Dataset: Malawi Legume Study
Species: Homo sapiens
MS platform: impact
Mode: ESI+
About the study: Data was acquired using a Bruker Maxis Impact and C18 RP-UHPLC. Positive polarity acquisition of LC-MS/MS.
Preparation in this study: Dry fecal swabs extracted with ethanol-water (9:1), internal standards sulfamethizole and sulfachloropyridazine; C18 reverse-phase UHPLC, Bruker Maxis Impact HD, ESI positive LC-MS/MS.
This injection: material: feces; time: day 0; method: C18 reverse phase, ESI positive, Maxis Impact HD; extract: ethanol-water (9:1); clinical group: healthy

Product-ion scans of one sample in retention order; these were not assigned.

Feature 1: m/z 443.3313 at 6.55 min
m/z  Abundance
85.032  56
86.031  56
151.109  93
159.112  68
225.077  59
305.252  76
331.926  56
342.058  56
343.316  81
368.300  56
370.292  56
403.169  61
415.812  73
420.774  59
424.784  76
426.335  61
441.320  68
443.332  1000

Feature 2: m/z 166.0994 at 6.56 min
m/z  Abundance
124.087  664
125.068  111
143.879  65
143.999  65
144.046  49
148.088  49
150.055  42
166.097  1000

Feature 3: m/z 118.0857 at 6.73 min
m/z  Abundance
118.085  1000
118.123  211

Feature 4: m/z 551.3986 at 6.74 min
m/z  Abundance
95.085  71
104.106  50
131.002  65
183.214  44
184.072  47
197.122  87
243.147  58
337.202  189
355.219  125
356.234  43
374.055  49
374.258  1000
374.760  492
375.256  114
375.769  76
394.765  50
548.372  76
549.386  62

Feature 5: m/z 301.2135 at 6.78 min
m/z  Abundance
80.046  33
82.942  38
109.101  73
111.116  40
133.102  33
207.219  40
212.236  50
224.035  34
227.076  42
241.125  36
245.072  44
252.264  80
256.183  31
260.103  52
282.275  34
284.291  34
301.217  1000

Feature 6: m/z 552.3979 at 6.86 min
m/z  Abundance
135.117  250
142.026  1000
175.135  300
177.089  470
185.982  410
205.092  300
233.172  250
234.173  230
283.251  260
288.927  310
307.075  350
323.193  270
337.107  260
379.336  350
454.880  290
510.203  260
519.290  250
546.370  270

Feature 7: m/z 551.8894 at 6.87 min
m/z  Abundance
81.031  549
82.943  510
97.063  549
99.080  843
106.056  608
117.090  627
147.118  1000
175.129  608
215.145  980
239.228  569
246.980  569
273.189  471
302.704  745
369.335  726
447.295  843
541.335  510
549.294  549
549.511  569

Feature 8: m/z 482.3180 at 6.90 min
m/z  Abundance
83.082  47
85.100  52
88.006  49
97.100  56
216.060  64
310.309  98
311.329  68
313.283  122
337.113  64
341.210  52
341.305  1000
342.307  243
343.311  70
351.172  61
394.117  49
464.318  144
480.372  50
482.324  279

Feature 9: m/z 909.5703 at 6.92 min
m/z  Abundance
87.045  63
140.065  121
189.053  63
207.038  74
244.113  66
255.922  58
327.313  63
334.197  79
364.166  71
383.213  74
526.301  92
575.027  61
601.361  92
817.477  68
863.577  68
905.617  79
907.641  82
909.581  1000

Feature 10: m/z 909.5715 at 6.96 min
m/z  Abundance
80.948  84
87.045  115
128.954  67
190.021  67
211.095  77
319.285  67
397.320  93
404.308  72
550.576  69
575.408  62
576.354  91
842.544  67
864.556  89
905.700  81
906.454  72
906.583  84
906.638  65
909.579  1000

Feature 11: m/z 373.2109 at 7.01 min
m/z  Abundance
95.082  59
109.099  67
123.039  65
133.086  75
163.154  65
167.097  67
167.938  65
199.067  81
199.098  56
313.211  86
348.004  94
349.962  67
350.754  78
353.959  56
355.287  65
370.751  75
371.193  151
373.212  1000

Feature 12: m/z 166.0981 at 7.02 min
m/z  Abundance
84.047  64
124.086  1000
125.072  101
125.979  42
149.072  70
150.062  99
166.100  892

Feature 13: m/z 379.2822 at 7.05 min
m/z  Abundance
85.030  55
97.065  45
97.088  57
107.074  38
113.055  53
174.006  53
181.107  67
194.960  57
240.131  80
241.021  40
317.158  47
323.124  38
335.178  55
339.221  52
350.253  42
367.229  43
377.264  110
379.281  1000

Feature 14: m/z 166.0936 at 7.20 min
m/z  Abundance
84.043  72
95.086  67
124.085  973
125.071  77
148.085  42
166.097  1000

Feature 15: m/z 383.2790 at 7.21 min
m/z  Abundance
80.059  92
101.066  73
123.041  108
127.121  64
129.104  70
143.102  80
159.124  64
167.144  67
175.040  121
181.083  76
231.027  70
245.154  86
348.014  86
354.868  115
377.983  67
381.298  70
381.429  70
383.280  1000

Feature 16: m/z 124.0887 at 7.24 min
m/z  Abundance
83.060  11
107.061  14
124.087  1000

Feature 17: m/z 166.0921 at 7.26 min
m/z  Abundance
107.058  293
109.102  183
123.079  283
124.086  1000
147.121  94
148.094  94

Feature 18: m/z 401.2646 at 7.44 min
m/z  Abundance
85.030  93
86.033  29
95.082  28
119.007  191
120.078  48
130.040  36
132.985  35
146.986  42
291.269  26
296.065  36
327.229  483
328.228  141
331.209  37
341.270  45
356.331  45
399.216  44
399.309  176
401.265  1000

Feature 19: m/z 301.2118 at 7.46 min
m/z  Abundance
83.083  8
95.085  6
98.106  6
104.078  5
109.107  6
239.244  7
240.242  24
241.250  7
257.255  7
258.199  6
258.250  114
259.255  12
275.255  11
276.260  41
301.211  1000

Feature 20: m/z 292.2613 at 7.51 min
m/z  Abundance
121.102  60
160.085  51
161.105  70
161.959  41
166.100  60
170.081  46
224.031  70
230.868  46
233.028  53
233.218  51
243.255  48
247.129  46
251.131  46
273.243  70
290.247  70
292.263  1000

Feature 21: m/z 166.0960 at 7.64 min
m/z  Abundance
80.897  44
83.062  35
84.045  47
124.087  836
125.077  47
148.093  42
149.089  34
151.010  44
166.098  1000

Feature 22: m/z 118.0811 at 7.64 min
m/z  Abundance
117.646  47
118.085  1000
118.123  149

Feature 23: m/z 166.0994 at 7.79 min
m/z  Abundance
120.079  47
124.086  1000
125.086  134
148.082  89
166.098  938

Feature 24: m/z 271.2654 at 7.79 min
m/z  Abundance
85.100  457
135.072  391
136.056  413
147.048  544
173.152  739
215.125  739
228.233  804
230.145  674
231.131  1000
253.239  391
254.142  696
254.249  457

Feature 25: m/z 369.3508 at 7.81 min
m/z  Abundance
90.974  90
97.100  108
104.007  102
131.088  93
137.131  81
147.120  84
148.116  90
149.126  74
161.129  164
204.184  90
247.243  99
257.225  115
272.248  96
275.209  146
299.270  77
311.293  149
367.379  77
369.356  1000

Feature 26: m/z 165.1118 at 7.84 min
m/z  Abundance
80.945  67
83.062  79
84.043  114
107.061  73
119.976  70
124.086  1000
148.090  152
150.068  53
165.112  436

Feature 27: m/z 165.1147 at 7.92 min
m/z  Abundance
107.062  64
124.087  1000
125.063  69
148.086  43

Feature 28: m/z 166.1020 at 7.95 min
m/z  Abundance
83.062  95
124.087  1000
125.073  92
148.089  154
149.085  60
150.072  49

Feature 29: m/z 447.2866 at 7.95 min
m/z  Abundance
145.049  68
163.110  53
170.025  83
179.068  83
195.970  48
208.085  58
226.955  90
253.119  75
308.836  65
371.147  60
386.297  83
399.245  73
409.097  68
413.313  85
445.234  156
445.317  63
445.403  63
447.293  1000

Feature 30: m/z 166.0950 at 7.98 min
m/z  Abundance
83.059  48
84.045  60
101.048  29
124.087  678
125.080  44
166.099  1000

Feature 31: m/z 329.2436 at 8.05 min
m/z  Abundance
95.077  28
99.120  19
103.074  22
121.098  14
124.938  17
125.134  15
138.068  21
181.088  15
201.053  16
203.093  14
217.106  16
231.136  17
268.272  16
283.152  17
286.286  81
304.289  29
327.212  21
329.243  1000

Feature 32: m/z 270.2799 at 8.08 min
m/z  Abundance
83.088  89
85.064  63
85.102  48
98.132  45
111.055  60
115.077  60
132.067  71
148.008  52
188.144  60
203.097  60
209.016  48
213.114  41
230.092  60
230.138  160
232.124  54
236.135  56
268.233  54
270.281  1000

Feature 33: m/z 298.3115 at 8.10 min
m/z  Abundance
89.061  60
153.049  46
167.064  36
183.085  64
183.135  38
184.892  157
197.069  48
197.151  46
212.106  50
233.080  42
240.098  42
252.875  60
254.120  44
263.147  44
282.279  36
296.151  50
296.277  46
298.314  1000

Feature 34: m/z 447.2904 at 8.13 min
m/z  Abundance
80.949  62
81.069  46
99.046  52
129.014  46
153.137  56
155.183  46
169.089  46
176.990  62
186.991  50
187.037  714
188.029  77
188.117  44
205.061  71
333.112  48
405.926  108
445.230  321
445.297  71
447.287  1000

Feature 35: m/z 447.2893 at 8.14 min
m/z  Abundance
186.999  27
187.036  483
188.043  49
228.060  21
402.789  20
445.233  55
447.291  1000

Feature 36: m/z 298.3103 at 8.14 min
m/z  Abundance
123.118  124
135.060  69
149.092  39
158.965  49
162.013  41
170.027  39
184.886  56
197.083  52
214.223  36
233.153  45
239.239  36
252.881  34
257.127  54
280.180  47
282.923  36
283.996  41
298.313  1000

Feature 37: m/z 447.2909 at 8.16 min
m/z  Abundance
175.112  39
187.037  852
188.042  171
255.121  36
269.880  35
321.119  45
399.247  87
401.874  35
445.240  183
445.318  56
447.288  1000

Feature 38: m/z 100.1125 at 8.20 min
m/z  Abundance
97.009  329
100.116  1000

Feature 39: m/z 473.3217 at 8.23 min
m/z  Abundance
112.935  83
135.004  58
173.037  68
249.033  71
249.068  252
250.055  56
305.134  476
306.139  197
361.195  1000
362.175  73
362.200  95
409.333  66
417.254  374
418.272  306
419.253  56
470.952  58
471.339  257
473.321  389

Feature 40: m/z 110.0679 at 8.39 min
m/z  Abundance
74.938  52
88.006  61
97.010  149
106.017  149
108.011  47
110.072  1000

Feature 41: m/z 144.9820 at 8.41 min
m/z  Abundance
85.041  151
103.050  64
103.957  90
104.045  186
121.967  1000
123.962  117
131.963  80
144.984  719

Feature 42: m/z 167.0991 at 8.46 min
m/z  Abundance
124.087  1000
125.086  50
149.082  60
150.029  44
150.063  45
167.096  172

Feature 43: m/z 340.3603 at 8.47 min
m/z  Abundance
105.033  40
123.076  37
128.083  49
155.112  51
166.997  63
178.169  34
184.060  55
193.080  41
220.086  29
221.103  31
233.096  43
256.266  34
295.199  29
309.138  38
325.332  29
338.077  37
338.111  141
340.357  1000

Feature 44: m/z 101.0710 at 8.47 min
m/z  Abundance
83.086  117
101.071  1000

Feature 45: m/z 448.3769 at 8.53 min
m/z  Abundance
90.967  121
138.057  121
180.096  73
183.075  70
226.937  86
244.839  73
264.926  86
269.021  73
278.053  76
307.118  105
391.021  70
391.278  73
412.374  76
445.251  73
445.320  162
446.235  146
446.398  124
448.380  1000

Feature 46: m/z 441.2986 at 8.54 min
m/z  Abundance
95.048  55
97.103  59
107.973  92
140.069  66
163.070  55
175.130  59
184.878  55
189.016  57
221.108  61
232.095  61
266.298  72
267.127  63
279.138  57
313.263  59
318.053  70
439.134  81
439.191  112
441.304  1000

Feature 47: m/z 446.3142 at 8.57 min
m/z  Abundance
153.088  76
155.107  76
161.132  85
188.037  82
190.115  82
205.132  94
221.116  76
225.125  82
278.138  79
305.279  82
312.822  76
333.099  85
361.719  79
413.369  82
431.382  82
443.326  82
444.217  108
446.311  1000

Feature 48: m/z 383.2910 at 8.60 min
m/z  Abundance
90.980  345
148.934  362
161.126  362
164.081  345
167.025  345
175.105  569
211.124  379
211.158  534
237.084  465
277.149  345
296.296  396
322.176  448
322.327  483
323.108  431
339.148  362
381.130  586
381.217  914
381.322  1000

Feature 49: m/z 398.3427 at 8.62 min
m/z  Abundance
97.104  72
99.041  69
105.067  105
135.005  78
149.095  81
157.105  75
187.143  123
211.101  156
284.822  93
309.030  93
310.830  69
332.986  81
353.225  96
357.079  75
359.323  84
396.207  123
396.257  117
398.347  1000

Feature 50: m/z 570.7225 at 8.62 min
m/z  Abundance
81.033  104
117.093  120
166.042  133
186.129  214
215.145  156
239.042  136
258.249  120
267.173  130
282.278  117
285.257  243
300.292  273
303.217  166
339.297  120
349.165  107
525.375  110
552.821  110
568.562  253
570.717  1000

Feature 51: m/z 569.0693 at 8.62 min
m/z  Abundance
81.027  887
82.029  564
93.073  484
117.089  1000
132.985  436
226.119  597
254.280  452
282.291  500
285.251  516
300.115  452
339.290  452
339.311  484
441.309  677
511.284  516
566.508  484
567.298  597
567.336  807
567.390  516

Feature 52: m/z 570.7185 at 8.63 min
m/z  Abundance
81.027  93
174.069  58
175.136  69
184.891  61
186.117  118
215.143  121
244.173  82
247.835  129
248.166  60
264.263  55
267.172  71
285.240  52
302.207  101
385.251  52
464.026  68
568.421  71
568.565  119
570.718  1000

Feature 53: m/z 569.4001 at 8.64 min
m/z  Abundance
81.031  748
175.132  408
186.121  1000
193.029  369
215.146  718
228.816  340
233.175  340
244.162  757
273.187  388
284.872  330
287.240  398
291.215  291
311.319  524
313.322  301
380.240  301
566.449  320
566.561  476
567.512  320

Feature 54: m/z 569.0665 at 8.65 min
m/z  Abundance
81.033  853
157.109  603
186.122  1000
233.176  529
246.990  485
291.212  485
296.247  559
300.295  676
302.205  559
310.309  485
313.172  544
335.945  662
342.216  515
447.419  544
458.293  500
467.809  544
566.458  1000
567.261  794

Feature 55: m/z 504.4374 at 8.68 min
m/z  Abundance
80.953  51
165.076  50
167.070  60
168.070  43
197.080  59
249.259  71
253.142  43
264.927  51
282.274  76
291.722  41
369.196  60
435.754  50
458.276  48
493.419  44
501.400  71
502.175  41
502.289  83
504.443  1000

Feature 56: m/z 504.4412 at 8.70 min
m/z  Abundance
95.083  42
136.079  38
163.103  33
169.032  40
204.112  40
211.110  52
258.149  44
265.260  52
313.173  73
346.780  40
386.083  42
389.182  44
432.793  40
449.287  35
457.260  48
501.374  58
502.310  60
504.440  1000

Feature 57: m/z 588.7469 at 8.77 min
m/z  Abundance
81.029  439
117.089  645
125.976  318
140.070  308
184.074  308
186.105  364
186.126  458
206.142  570
215.147  1000
247.835  458
248.828  299
282.200  346
299.140  439
447.370  318
467.306  346
536.599  430
558.022  383
586.454  364

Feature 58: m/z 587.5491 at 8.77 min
m/z  Abundance
81.030  114
96.050  47
99.081  58
117.090  70
137.093  58
175.131  81
186.127  148
223.174  40
233.172  99
265.860  40
273.177  44
299.140  222
331.173  43
383.269  44
389.271  44
563.374  48
585.962  40
587.553  1000

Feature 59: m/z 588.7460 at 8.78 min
m/z  Abundance
81.031  907
101.097  346
117.089  878
175.132  729
184.887  570
186.125  888
215.141  430
224.088  318
286.775  336
286.858  355
299.139  1000
313.197  336
327.319  327
408.331  523
438.290  374
559.365  336
584.783  495
586.055  392

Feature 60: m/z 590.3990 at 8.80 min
m/z  Abundance
81.030  51
117.088  91
175.132  61
186.129  77
233.177  42
244.161  67
247.834  39
252.873  38
291.226  36
312.745  36
313.206  40
363.910  33
371.252  32
400.268  36
587.552  686
588.410  45
588.555  373
590.402  1000

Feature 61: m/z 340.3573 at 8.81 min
m/z  Abundance
85.105  97
88.075  103
97.100  53
107.042  55
109.017  46
184.890  61
196.041  74
214.098  59
255.164  38
279.111  76
296.170  50
301.142  42
303.268  38
321.302  44
322.143  69
338.111  168
338.345  48
340.357  1000

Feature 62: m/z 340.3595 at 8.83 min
m/z  Abundance
88.077  104
90.975  62
101.073  65
108.063  65
123.044  59
165.097  65
173.169  59
175.075  56
177.172  86
179.103  92
186.183  95
209.088  53
232.118  65
257.098  74
281.082  62
338.116  344
338.364  110
340.357  1000

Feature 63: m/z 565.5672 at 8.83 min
m/z  Abundance
97.062  67
184.889  67
263.245  71
276.033  90
281.278  67
282.281  1000
283.280  313
299.308  82
300.313  80
302.209  78
309.322  145
310.309  802
311.310  275
327.337  137
550.569  86
562.333  82
563.374  189
565.570  861

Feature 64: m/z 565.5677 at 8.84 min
m/z  Abundance
151.118  87
281.298  168
282.277  734
283.282  282
299.304  146
309.319  81
310.260  99
310.310  959
311.314  379
312.320  148
327.340  241
328.339  170
401.301  85
562.273  75
562.340  93
563.258  87
563.383  199
565.572  1000

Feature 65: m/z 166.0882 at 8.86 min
m/z  Abundance
83.057  53
84.046  52
124.087  1000
125.077  243
148.083  89

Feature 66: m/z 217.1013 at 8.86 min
m/z  Abundance
80.947  195
123.075  56
138.104  85
159.070  49
217.104  1000

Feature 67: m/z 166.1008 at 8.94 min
m/z  Abundance
83.060  61
84.043  41
123.091  36
124.086  800
125.077  45
148.086  46
166.097  1000

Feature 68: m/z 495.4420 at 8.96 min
m/z  Abundance
81.070  160
83.083  102
102.064  99
158.963  214
162.109  119
165.051  105
184.897  167
227.128  102
282.290  99
284.816  99
307.803  99
309.166  99
450.374  102
492.229  102
492.544  146
493.190  122
493.255  197
495.443  1000

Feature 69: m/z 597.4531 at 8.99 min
m/z  Abundance
117.089  41
153.056  46
186.126  84
215.145  63
233.173  45
252.264  52
264.272  86
292.308  48
297.235  83
310.306  40
317.214  98
389.261  68
531.407  49
576.566  74
577.592  40
595.359  56
595.429  59
597.448  1000

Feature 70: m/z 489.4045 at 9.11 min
m/z  Abundance
89.055  86
101.070  83
143.088  93
163.145  93
187.036  190
190.018  83
235.083  83
240.263  90
298.146  111
348.989  104
367.127  80
367.179  93
393.352  100
409.183  76
460.297  86
486.362  111
487.314  308
487.358  1000

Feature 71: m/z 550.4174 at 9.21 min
m/z  Abundance
119.085  634
120.089  578
130.093  634
157.101  451
158.098  451
169.101  507
175.163  437
179.084  662
180.096  507
186.126  507
263.095  507
282.272  1000
329.195  451
343.247  451
385.269  465
458.349  817
459.353  592
550.419  578

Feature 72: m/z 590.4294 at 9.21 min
m/z  Abundance
80.946  57
213.009  40
379.263  57
461.363  46
532.468  161
532.506  74
533.469  99
573.000  46
587.549  1000
588.387  132
588.547  337
590.421  78

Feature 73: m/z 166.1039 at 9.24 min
m/z  Abundance
84.045  57
85.038  60
124.087  1000
125.089  81
148.089  122

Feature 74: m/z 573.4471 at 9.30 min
m/z  Abundance
101.071  41
184.888  87
185.085  40
197.074  47
199.113  74
203.030  44
239.128  64
283.112  50
317.174  72
318.211  59
327.139  40
507.405  453
508.405  165
527.354  58
570.507  49
571.331  50
571.427  109
573.446  1000
